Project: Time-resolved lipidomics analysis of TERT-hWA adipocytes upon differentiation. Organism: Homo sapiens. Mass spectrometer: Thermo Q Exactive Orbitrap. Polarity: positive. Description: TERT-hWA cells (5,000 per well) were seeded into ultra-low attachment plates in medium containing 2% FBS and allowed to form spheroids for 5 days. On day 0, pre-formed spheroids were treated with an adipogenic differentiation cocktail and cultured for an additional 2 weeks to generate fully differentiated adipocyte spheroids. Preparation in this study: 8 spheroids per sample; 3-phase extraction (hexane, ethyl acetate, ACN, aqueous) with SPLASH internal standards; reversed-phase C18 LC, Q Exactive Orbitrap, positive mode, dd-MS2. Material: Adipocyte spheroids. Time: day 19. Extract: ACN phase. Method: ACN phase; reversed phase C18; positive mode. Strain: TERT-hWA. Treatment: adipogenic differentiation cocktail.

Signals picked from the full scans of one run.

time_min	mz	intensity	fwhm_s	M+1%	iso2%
2.25	253.216	6.0e4	19	-	-
2.25	492.365	5.5e4	37	55	-
2.25	568.341	5.5e4	11	-	-
2.25	466.375	5.5e4	13	-	-
2.25	293.288	5.3e4	19	-	-
2.25	293.174	4.6e4	21	-	-
2.25	326.254	2.2e4	21	-	-
2.25	351.251	2.1e4	40	-	-
2.25	273.139	2.1e4	16	-	-
2.25	260.150	1.9e4	32	-	-
2.25	388.269	1.8e4	11	-	-
2.30	264.254	1.7e5	16	-	-
2.30	261.243	1.5e5	16	-	-
2.30	422.348	1.3e5	11	-	-
2.30	284.870	1.1e5	254	-	-
2.30	269.209	1.1e5	19	-	-
2.30	278.269	6.8e4	19	-	-
2.30	470.351	6.5e4	37	52	-
2.30	549.417	6.5e4	11	-	-
2.30	558.403	4.4e4	29	-	-
2.30	586.453	4.1e4	11	-	-
2.30	291.232	2.8e4	21	-	-
2.30	382.838	2.5e4	91	-	-
2.30	300.822	2.4e4	70	-	-
2.30	388.343	2.1e4	29	-	-
2.30	504.784	2.0e4	42	-	-
2.34	304.895	1.3e5	287	-	-
2.34	376.285	1.3e5	11	-	-
2.34	507.370	1.1e5	19	-	-
2.34	474.260	9.4e4	16	-	-
2.34	808.542	8.7e4	13	-	-
2.34	529.383	8.2e4	13	-	-
2.34	542.427	6.6e4	11	-	-
2.34	448.339	5.3e4	37	-	-
2.34	362.866	4.8e4	150	-	-
2.34	313.216	4.7e4	11	-	-
2.34	310.851	3.7e4	161	-	-
2.34	538.801	2.2e4	29	-	-
2.38	425.215	1.8e5	11	-	-
2.38	573.304	1.7e5	8	-	-
2.38	485.357	1.5e5	16	-	-
2.38	378.322	1.4e5	11	-	-
2.38	480.354	7.5e4	150	28	-
2.38	350.291	7.1e4	11	-	-
2.38	420.260	3.5e4	115	-	-
2.38	514.815	2.2e4	27	-	-
2.38	350.254	1.8e4	54	-	-
2.43	544.341	1.2e5	13	-	-
2.43	764.516	1.1e5	11	-	-
2.43	323.220	6.0e4	29	-	-
2.43	498.401	5.1e4	19	-	-
2.43	394.296	3.4e4	13	-	-
2.43	366.264	3.0e4	27	-	-
2.43	834.616	2.8e4	29	-	-
2.43	629.370	2.5e4	19	-	-
2.43	370.332	2.1e4	27	-	-
2.43	311.147	1.8e4	53	-	-
2.47	463.343	1.7e5	11	-	-
2.47	720.490	1.1e5	8	-	-
2.47	530.406	7.7e4	11	-	-
2.47	429.319	6.6e4	11	-	-
2.47	454.375	5.1e4	13	-	-
2.47	498.284	4.5e4	11	-	-
2.47	399.230	3.1e4	62	-	-
2.47	550.844	2.7e4	91	-	-
2.47	340.212	2.3e4	48	-	-
2.52	441.331	1.7e5	11	-	-
2.52	409.372	1.0e5	13	-	-
2.52	488.269	8.0e4	8	-	-
2.52	584.438	6.3e4	11	-	-
2.52	790.590	4.2e4	48	-	-
2.56	419.317	1.8e5	11	-	-
2.56	342.301	1.4e5	29	-	-
2.56	376.343	8.7e4	19	-	-
2.56	570.357	8.4e4	13	-	-
2.56	356.389	7.4e4	13	-	-
2.56	309.204	5.8e4	16	-	-
2.56	336.290	5.6e4	32	-	-
2.56	578.438	5.1e4	13	-	-
2.56	348.311	4.3e4	24	-	-
2.56	410.348	3.6e4	21	-	-
2.56	298.246	3.6e4	24	-	-
2.56	293.248	2.8e4	37	-	-
2.56	747.567	2.6e4	29	-	-
2.61	353.267	1.6e5	11	-	-
2.61	520.341	1.3e5	19	27	-
2.61	540.412	1.1e5	11	-	-
2.61	397.294	7.7e4	11	-	-
2.61	415.187	5.8e4	503	-	-
2.61	341.267	5.8e4	11	-	-
2.61	368.280	5.2e4	16	-	-
2.61	419.277	4.5e4	11	-	-
2.61	536.803	2.4e4	61	-	-
2.61	500.787	2.0e4	40	-	-
2.65	385.179	1.1e5	21	-	-
2.65	453.167	5.4e4	19	-	-
2.65	366.322	3.7e4	37	-	-
2.65	478.293	3.7e4	16	-	-
2.65	311.221	3.3e4	16	-	-
2.65	505.128	3.2e4	16	-	-
2.65	368.316	2.6e4	11	-	-
2.65	306.264	2.5e4	16	-	-
2.69	496.385	1.3e5	11	-	-
2.69	380.280	1.0e5	13	-	-
2.69	504.306	7.5e4	13	-	-
2.69	352.248	5.5e4	13	-	-
2.69	746.563	5.0e4	48	-	-
2.69	273.225	2.9e4	16	-	-
2.69	285.064	2.8e4	123	-	-
2.69	308.207	2.3e4	48	-	-
2.69	296.863	2.0e4	37	-	-
2.69	420.812	1.8e4	30	-	-
2.74	331.224	1.4e5	13	-	-
2.74	354.301	1.3e5	13	-	-
2.74	326.269	1.3e5	13	-	-
2.74	607.459	5.2e4	11	58	-
2.74	560.416	3.2e4	13	-	-
2.74	462.147	2.7e4	29	-	-
2.74	276.262	2.6e4	19	-	-
2.74	422.770	2.1e4	53	-	-
2.78	452.358	1.3e5	13	-	-
2.78	450.322	1.0e5	150	-	-
2.78	517.389	8.1e4	8	-	-
2.78	702.537	6.9e4	69	52	-
2.78	285.243	3.0e4	45	-	-
2.78	311.295	2.5e4	16	-	-
2.83	508.342	6.4e4	16	-	-
2.83	515.385	5.2e4	13	-	-
2.83	516.390	4.5e4	16	-	-
2.83	482.856	3.4e4	180	-	-
2.83	442.828	3.1e4	96	-	-
2.83	290.135	2.3e4	37	-	-
2.87	466.330	5.2e4	24	-	-
2.87	362.853	5.1e4	182	-	-
2.87	406.784	2.0e4	27	-	-
2.91	408.333	1.6e5	13	-	-
2.91	546.357	4.7e4	27	-	-
2.91	251.128	2.2e4	21	-	-
2.91	408.781	2.1e4	27	-	-
2.96	378.301	6.9e4	13	-	-
2.96	380.199	4.2e4	100	-	-
2.96	636.480	3.6e4	11	-	-
2.96	385.154	3.2e4	70	-	-
2.96	321.241	3.0e4	24	-	-
2.96	364.176	2.7e4	29	-	-
2.96	428.338	2.6e4	16	-	-
3.01	440.870	8.5e4	308	-	-
3.01	356.910	7.1e4	289	-	-
3.01	430.841	6.0e4	257	-	-
3.01	422.348	4.4e4	19	-	-
3.01	384.311	2.8e4	14	-	-
3.01	272.150	2.3e4	32	-	-
3.01	301.294	1.9e4	16	-	-
3.05	399.359	1.3e5	11	-	-
3.05	372.348	9.3e4	14	-	-
3.05	378.839	3.8e4	177	-	-
3.05	560.873	3.0e4	99	-	-
3.05	392.266	2.1e4	16	-	-
3.05	332.840	2.1e4	43	-	-
3.09	430.317	1.1e5	8	-	-
3.09	392.337	6.6e4	16	-	-
3.09	659.514	4.7e4	67	-	-
3.09	314.233	2.3e4	37	-	-
3.09	366.807	2.2e4	24	-	-
3.09	313.162	2.0e4	27	-	-
3.14	328.321	9.4e4	75	-	-
3.14	428.374	9.3e4	16	-	-
3.14	344.316	5.7e4	48	-	-
3.14	401.232	5.0e4	16	-	-
3.14	366.264	3.1e4	48	-	-
3.14	321.206	2.8e4	13	-	-
3.14	486.798	2.4e4	48	-	-
3.14	266.197	2.3e4	24	-	-
3.14	264.929	2.3e4	24	-	-
3.19	418.259	8.6e4	11	-	-
3.19	615.488	5.6e4	105	-	-
3.19	665.500	4.0e4	11	-	-
3.19	317.886	2.5e4	78	-	-
3.19	261.222	2.2e4	32	-	-
3.19	287.155	2.1e4	37	-	-
3.19	626.845	2.0e4	16	-	-
3.23	376.191	1.8e5	13	-	-
3.23	560.416	7.1e4	11	-	-
3.23	379.362	4.5e4	89	-	-
3.23	399.178	3.4e4	35	-	-
3.23	394.296	3.2e4	62	-	-
3.23	446.827	3.0e4	131	-	-
3.23	295.957	2.9e4	161	-	-
3.23	466.374	2.7e4	11	-	-
3.23	708.821	2.7e4	35	-	-
3.27	376.319	1.4e5	13	-	-
3.27	399.395	1.3e5	13	-	-
3.27	336.326	1.3e5	13	-	-
3.27	329.245	1.0e5	8	-	-
3.27	320.280	8.9e4	13	-	-
3.27	571.462	8.8e4	86	-	-
3.27	348.311	6.0e4	24	-	-
3.27	336.290	2.7e4	21	-	-
3.27	698.793	2.7e4	59	-	-
3.27	514.815	2.4e4	40	-	-
3.32	586.310	1.1e5	13	-	-
3.32	446.291	4.6e4	13	-	-
3.32	329.361	3.9e4	131	-	-
3.32	654.299	3.9e4	13	-	-
3.32	634.802	2.4e4	56	-	-
3.36	567.356	1.5e5	11	-	-
3.36	687.357	9.6e4	16	-	-
3.36	429.262	9.1e4	105	33	-
3.36	609.340	8.3e4	13	-	-
3.36	341.266	8.1e4	11	-	-
3.36	516.391	7.9e4	11	-	-
3.36	671.331	5.9e4	13	-	-
3.36	755.343	5.8e4	13	-	-
3.36	259.206	5.6e4	203	-	-
3.36	555.397	5.4e4	19	-	-
3.36	677.328	4.3e4	13	-	-
3.36	427.246	4.2e4	72	-	-
3.36	405.264	2.9e4	40	-	-
3.41	529.367	1.9e5	19	-	-
3.41	352.321	1.9e5	16	-	-
3.41	550.376	1.7e5	16	-	-
3.41	376.270	1.5e5	11	-	-
3.41	404.301	1.4e5	11	-	-
3.41	397.379	1.3e5	16	-	-
3.41	374.303	1.3e5	16	-	-
3.41	476.275	1.0e5	11	-	-
3.41	527.387	1.0e5	13	-	-
3.41	351.330	9.6e4	89	-	-
3.41	290.277	5.7e4	46	-	-
3.41	432.370	5.4e4	24	-	-
3.41	425.266	4.6e4	11	-	-
3.41	409.293	4.6e4	16	-	-
3.41	451.326	4.3e4	83	-	-
3.41	694.522	4.0e4	11	-	-
3.41	273.139	3.1e4	142	-	-
3.41	323.190	2.9e4	94	-	-
3.41	389.269	2.9e4	24	-	-
3.41	273.221	2.9e4	35	-	-
3.41	260.150	2.6e4	67	-	-
3.41	297.279	2.2e4	32	-	-
3.41	276.181	2.1e4	21	-	-
3.45	328.358	1.6e5	134	-	-
3.45	335.335	6.9e4	73	-	-
3.45	356.316	6.2e4	27	-	-
3.45	332.243	3.0e4	112	-	-
3.45	335.256	2.9e4	35	-	-
3.45	360.239	2.7e4	96	-	-
3.45	318.243	2.4e4	16	-	-
3.49	509.335	1.8e5	19	-	-
3.49	486.347	1.6e5	11	-	-
3.49	311.256	1.2e5	75	-	-
3.49	531.317	8.6e4	11	-	-
3.49	636.424	6.3e4	19	-	-
3.49	418.317	5.6e4	11	-	-
3.49	298.245	4.1e4	13	-	-
3.49	457.234	3.0e4	70	-	-
3.49	336.238	2.5e4	67	-	-
3.49	280.249	2.3e4	27	-	-
3.49	440.386	2.3e4	19	-	-
3.54	420.333	1.8e5	11	-	-
3.54	381.204	1.4e5	11	-	-
3.54	472.364	1.1e5	11	-	-
3.54	307.304	6.5e4	62	-	-
3.54	330.337	6.5e4	11	-	-
3.54	466.411	5.5e4	91	-	-
3.54	294.264	2.9e4	35	-	-
3.54	342.337	2.8e4	43	-	-
3.54	376.234	2.1e4	78	-	-
3.54	267.159	2.0e4	24	-	-
3.59	377.326	5.9e4	105	-	-
3.59	346.295	4.9e4	16	-	-
3.63	517.296	1.9e5	8	-	-
3.63	452.338	1.3e5	134	-	-
3.63	659.288	1.0e5	11	-	-
3.63	637.306	7.2e4	8	-	-
3.63	350.218	3.4e4	155	-	-
3.63	314.306	2.9e4	30	-	-
3.63	409.315	2.2e4	22	-	-
3.68	337.235	1.9e5	11	-	-
3.68	378.358	1.8e5	100	-	-
3.68	422.385	1.2e5	91	22	-
3.68	456.230	9.7e4	145	-	-
3.68	508.858	6.0e4	236	-	-
3.68	539.320	4.3e4	11	-	-
3.68	411.173	4.1e4	196	-	-
3.68	374.327	2.9e4	24	-	-
3.72	428.338	1.0e5	11	-	-
3.72	335.221	5.5e4	439	-	-
3.72	317.886	2.7e4	27	-	-
3.77	357.204	1.9e4	16	-	-
3.81	336.128	1.9e5	13	-	-
3.81	480.345	1.7e5	16	25	-
3.81	760.579	1.3e5	11	-	-
3.81	568.401	4.9e4	13	-	-
3.81	393.261	4.5e4	16	-	-
3.86	614.333	7.9e4	24	-	-
3.86	252.181	2.3e4	27	-	-
3.90	312.363	1.8e5	129	23	-
3.90	716.553	1.6e5	16	46	-
3.90	330.228	2.4e4	57	-	-
3.94	482.361	1.5e5	16	-	-
3.94	524.375	1.1e5	11	-	-
3.94	576.845	4.1e4	230	-	-
3.94	453.341	3.2e4	104	-	-
3.94	566.814	3.1e4	126	-	-
3.99	446.348	1.7e5	8	-	-
3.99	510.356	1.7e5	19	36	-
3.99	460.364	1.6e5	8	-	-
3.99	474.379	1.2e5	8	-	-
3.99	464.314	1.2e5	11	-	-
3.99	384.311	8.7e4	11	-	-
3.99	292.864	6.8e4	444	-	-
3.99	508.377	5.8e4	16	-	-
3.99	374.839	5.0e4	353	-	-
3.99	428.839	4.9e4	353	-	-
3.99	334.295	4.1e4	118	-	-
3.99	498.827	4.0e4	209	-	-
3.99	275.237	3.9e4	83	-	-
3.99	620.776	3.9e4	118	-	-
3.99	355.282	3.8e4	73	-	-
3.99	468.816	3.7e4	49	-	-
3.99	258.170	3.7e4	236	-	-
3.99	352.233	3.6e4	166	-	-
3.99	262.253	3.3e4	212	-	-
3.99	295.153	3.2e4	16	-	-
3.99	401.411	3.1e4	70	-	-
3.99	297.279	3.1e4	22	-	-
3.99	261.222	2.8e4	51	-	-
3.99	303.232	2.7e4	24	-	-
3.99	514.876	2.7e4	32	-	-
4.03	733.519	1.9e5	8	51	-
4.03	425.267	9.4e4	13	-	-
4.03	372.882	9.0e4	273	-	-
4.03	424.898	6.5e4	324	-	-
4.03	604.791	3.8e4	30	-	-
4.03	442.828	3.7e4	91	-	-
4.03	644.833	3.2e4	96	-	-
4.03	554.786	3.1e4	32	-	-
4.03	688.763	2.9e4	41	-	-
4.03	328.249	2.8e4	54	-	-
4.03	406.245	2.6e4	99	-	-
4.03	334.186	2.5e4	32	-	-
4.08	711.506	1.9e5	11	102	-
4.08	447.249	1.2e5	16	-	-
4.08	299.258	5.2e4	27	-	-
4.08	276.119	4.7e4	527	-	-
4.08	408.260	3.7e4	38	-	-
4.08	388.255	3.1e4	46	-	-
4.08	251.201	2.6e4	13	-	-
4.08	340.931	2.5e4	16	-	-
4.12	480.354	6.3e4	347	-	-
4.12	308.207	2.4e4	81	-	-
4.12	323.190	2.3e4	27	-	-
4.12	252.050	2.1e4	19	-	-
4.17	369.384	1.7e5	14	26	-
4.17	356.353	5.1e4	201	-	-
4.22	378.335	3.1e4	30	-	-
4.22	285.131	2.5e4	27	-	-
4.26	400.379	1.3e5	11	-	-
4.26	430.235	4.3e4	14	-	-
4.26	418.810	3.9e4	180	-	-
4.26	349.237	2.5e4	35	-	-
4.26	251.000	2.3e4	24	-	-
4.30	538.800	2.4e4	38	-	-
4.35	574.375	1.2e5	11	-	-
4.35	371.102	8.5e4	14	-	-
4.35	399.395	5.8e4	11	-	-
4.35	354.337	5.2e4	19	-	-
4.35	504.370	4.9e4	11	-	-
4.35	585.444	4.1e4	11	-	-
4.35	560.873	2.9e4	49	-	-
4.35	428.374	2.7e4	19	-	-
4.35	280.097	2.6e4	33	-	-
4.39	385.379	6.0e4	16	-	-
4.39	330.301	5.3e4	169	-	-
4.39	486.798	3.0e4	73	-	-
4.39	427.246	2.9e4	27	-	-
4.44	358.332	9.1e4	81	-	-
4.44	427.390	7.2e4	11	-	-
4.44	372.348	2.4e4	19	-	-
4.49	485.327	1.8e5	11	-	-
4.49	441.301	1.0e5	11	-	-
4.49	604.791	5.8e4	19	-	-
4.49	486.359	5.4e4	38	-	-
4.49	430.409	4.7e4	91	-	-
4.49	406.244	3.8e4	48	-	-
4.49	390.249	3.7e4	110	-	-
4.49	360.238	3.7e4	65	-	-
4.49	306.192	3.6e4	89	-	-
4.49	348.238	3.5e4	75	-	-
4.49	272.150	3.1e4	81	-	-
4.49	422.304	2.9e4	24	-	-
4.49	332.840	2.2e4	22	-	-
4.53	391.342	7.5e4	13	-	-
4.53	488.374	6.0e4	48	-	-
4.53	292.212	2.9e4	54	-	-
4.53	294.192	2.6e4	24	-	-
4.53	499.905	2.4e4	16	-	-
4.53	332.244	2.4e4	32	-	-
4.57	1008.742	1.5e5	8	-	-
